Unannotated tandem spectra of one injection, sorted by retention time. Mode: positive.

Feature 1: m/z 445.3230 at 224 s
91.0581[55]
93.0743[36]
95.0905[38]
105.0741[100]
119.0889[56]
131.0899[43]
143.0935[59]
145.1077[79]
147.1211[37]
157.1090[50]
169.1025[37]
183.1251[39]
195.1230[48]
197.1341[37]

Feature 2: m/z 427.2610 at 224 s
145.0930[21]
191.1062[25]
191.1453[14]
219.1403[13]
233.1614[17]
239.0202[44]
251.9731[14]
259.0994[100]
260.1089[18]
264.9926[14]
322.9271[23]
330.8289[22]
347.8239[27]
427.2621[60]

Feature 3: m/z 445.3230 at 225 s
91.0571[54]
93.0745[95]
105.0737[100]
117.0745[87]
119.0907[38]
129.0759[45]
131.0904[47]
143.0899[50]
145.1064[93]
155.0916[49]
157.1065[47]
159.1234[42]
197.1409[37]
223.1541[31]

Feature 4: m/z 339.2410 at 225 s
84.0474[18]
91.0584[71]
98.0120[22]
105.0739[22]
119.0874[100]
121.1070[49]
128.0537[27]
133.1035[58]
134.1057[20]
147.1225[42]
183.1003[18]
224.1208[23]
251.1882[18]
260.8932[17]

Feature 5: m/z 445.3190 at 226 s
91.0581[86]
93.0728[58]
95.0920[58]
105.0751[100]
107.0874[46]
119.0898[49]
131.0889[63]
133.1082[57]
143.0912[55]
145.1077[92]
155.0884[49]
169.1077[57]
183.1228[58]
185.1391[45]

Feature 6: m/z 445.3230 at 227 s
91.0598[69]
93.0760[70]
105.0739[99]
107.0905[45]
117.0744[56]
131.0903[100]
143.0913[73]
145.1070[89]
147.1192[52]
169.1061[71]
171.1218[62]
181.1099[46]
195.1248[52]
197.1392[75]

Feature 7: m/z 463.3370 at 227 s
91.0587[46]
93.0745[51]
95.0887[49]
105.0740[100]
119.0905[62]
131.0911[49]
133.1073[52]
143.0896[60]
145.1060[63]
159.1228[50]
171.1219[47]
183.1227[75]
185.1386[52]
197.1395[44]

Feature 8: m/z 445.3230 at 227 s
91.0577[45]
93.0731[40]
95.0897[35]
105.0741[100]
107.0908[41]
117.0736[45]
119.0888[38]
131.0913[56]
143.0915[64]
145.1075[74]
159.1265[43]
183.1229[53]
185.1398[44]
197.1396[39]

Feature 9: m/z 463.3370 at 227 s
91.0591[58]
93.0743[58]
95.0916[37]
105.0727[85]
107.0907[42]
119.0884[65]
131.0942[46]
133.1053[50]
143.0915[59]
145.1074[100]
159.1216[34]
171.1226[43]
183.1236[53]
197.1418[39]

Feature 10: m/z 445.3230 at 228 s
91.0596[89]
93.0758[84]
95.0889[45]
105.0745[96]
117.0752[42]
119.0911[54]
129.0732[42]
131.0904[51]
143.0953[71]
145.1066[100]
157.1089[50]
171.1214[57]
183.1238[61]
195.1227[52]

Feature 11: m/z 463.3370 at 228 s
91.0586[63]
95.0878[49]
105.0746[81]
119.0902[78]
133.1067[46]
143.0907[64]
145.1081[100]
157.1056[51]
169.1045[47]
183.1237[87]
185.1414[69]
195.1229[50]
197.1391[45]
211.1535[49]

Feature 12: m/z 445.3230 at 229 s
91.0584[51]
93.0725[57]
105.0735[100]
117.0748[54]
119.0919[66]
129.0718[42]
131.0925[49]
143.0911[57]
145.1083[84]
155.0918[41]
159.1235[48]
171.1205[41]
183.1218[42]
195.1237[48]

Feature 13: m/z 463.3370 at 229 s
91.0591[61]
93.0746[39]
105.0752[94]
131.0907[43]
133.1064[38]
143.0897[53]
145.1065[100]
159.1221[39]
169.1060[42]
171.1225[57]
183.1223[66]
185.1401[55]
197.1406[37]
221.1383[42]

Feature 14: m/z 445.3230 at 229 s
91.0580[55]
93.0742[62]
105.0736[100]
119.0914[58]
131.0901[50]
133.1056[50]
143.0887[54]
145.1077[71]
155.0907[43]
171.1232[54]
181.1048[41]
183.1221[39]
195.1251[45]
197.1393[39]

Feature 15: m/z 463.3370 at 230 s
91.0586[46]
93.0730[71]
95.0909[50]
105.0749[79]
107.0902[51]
119.0914[54]
133.1097[43]
143.0902[61]
145.1067[100]
157.1073[42]
169.1087[62]
171.1229[42]
183.1231[48]
197.1383[55]

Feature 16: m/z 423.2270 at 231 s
137.1036[12]
167.0622[47]
183.0040[11]
191.0754[22]
208.0203[12]
233.1209[29]
259.0969[14]
279.1526[11]
298.8234[13]
305.1200[20]
305.9874[44]
318.8694[13]
370.0535[20]
423.2298[100]

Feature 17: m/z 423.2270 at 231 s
139.9934[14]
149.0285[11]
167.0634[30]
191.0775[22]
209.0273[11]
233.1214[100]
250.9819[12]
266.1396[21]
294.9786[10]
317.9946[20]
336.0796[22]
350.0121[12]
406.0866[11]
423.2276[81]

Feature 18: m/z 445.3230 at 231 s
91.0579[49]
93.0734[61]
95.0907[49]
105.0749[85]
119.0907[54]
129.0748[41]
131.0912[100]
143.0912[46]
145.1069[84]
169.1099[44]
181.1067[65]
183.1199[60]
195.1252[42]
197.1374[47]

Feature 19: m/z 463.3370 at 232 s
91.0594[44]
93.0749[67]
95.0895[63]
105.0752[75]
107.0909[47]
119.0896[48]
129.0753[42]
131.0925[52]
143.0900[71]
145.1075[100]
157.1076[47]
169.1056[40]
171.1229[50]
185.1391[53]

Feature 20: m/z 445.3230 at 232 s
91.0599[100]
93.0746[82]
95.0903[54]
105.0739[99]
107.0910[87]
117.0756[67]
119.0926[90]
131.0907[82]
133.1071[63]
143.0897[100]
145.1068[69]
169.1075[58]
195.1231[56]
221.1402[58]

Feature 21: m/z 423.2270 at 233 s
130.0701[11]
147.0750[17]
167.0717[30]
191.0688[20]
191.0803[10]
233.1227[39]
243.0108[9]
248.1307[8]
305.1301[14]
317.9875[12]
322.0605[11]
347.8326[13]
361.2287[10]
423.2281[100]

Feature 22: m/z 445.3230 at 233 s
91.0595[73]
93.0737[75]
95.0881[35]
105.0750[100]
117.0760[53]
119.0886[64]
131.0916[77]
143.0906[41]
145.1092[87]
155.0932[40]
159.1242[34]
171.1232[58]
183.1248[46]
195.1253[36]

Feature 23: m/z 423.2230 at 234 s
142.0818[12]
145.1105[18]
157.1098[12]
168.1243[12]
181.0909[10]
182.1584[10]
186.0715[12]
217.1320[12]
233.1215[100]
289.8522[17]
305.9971[17]
347.8231[51]
394.2215[13]
423.2216[42]

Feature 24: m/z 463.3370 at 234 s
91.0589[61]
93.0743[48]
105.0749[100]
107.0917[39]
119.0910[50]
131.0907[56]
143.0861[44]
145.1081[84]
159.1212[48]
169.1079[40]
171.1233[54]
183.1204[61]
199.1564[37]
223.1560[38]

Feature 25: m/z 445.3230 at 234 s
91.0584[91]
93.0737[79]
105.0747[100]
107.0906[34]
133.1052[68]
143.0907[35]
145.1069[60]
147.1227[42]
155.0915[45]
157.1066[48]
169.1094[39]
183.1213[72]
185.1408[47]
197.1397[39]

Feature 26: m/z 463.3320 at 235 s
91.0592[85]
93.0738[55]
95.0893[49]
105.0752[78]
119.0884[61]
129.0765[50]
131.0928[44]
143.0910[56]
145.1070[100]
157.1048[51]
171.1223[70]
183.1219[64]
197.1407[52]
223.1569[53]

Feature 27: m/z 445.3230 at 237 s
91.0598[71]
93.0743[55]
95.0888[52]
105.0741[99]
119.0902[47]
129.0742[43]
131.0936[68]
143.0909[80]
145.1064[100]
155.0886[63]
169.1069[46]
181.1071[57]
195.1227[48]
197.1412[43]

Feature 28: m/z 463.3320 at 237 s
91.0582[65]
93.0734[50]
95.0897[54]
105.0752[100]
107.0914[56]
119.0902[50]
143.0910[51]
145.1068[95]
157.1055[64]
159.1223[76]
169.1085[67]
181.1078[51]
183.1252[76]
185.1394[52]

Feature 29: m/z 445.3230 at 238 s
91.0594[47]
93.0737[81]
95.0899[55]
105.0754[100]
117.0750[39]
119.0899[97]
131.0899[58]
133.1073[49]
142.0816[40]
143.0914[62]
145.1050[53]
155.0901[46]
157.1093[42]
169.1055[44]

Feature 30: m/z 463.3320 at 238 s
91.0582[76]
95.0885[56]
105.0773[82]
107.0900[74]
119.0907[72]
143.0916[65]
145.1077[96]
147.1213[47]
157.1074[71]
169.1102[59]
171.1220[66]
181.1089[44]
183.1234[100]
185.1398[67]
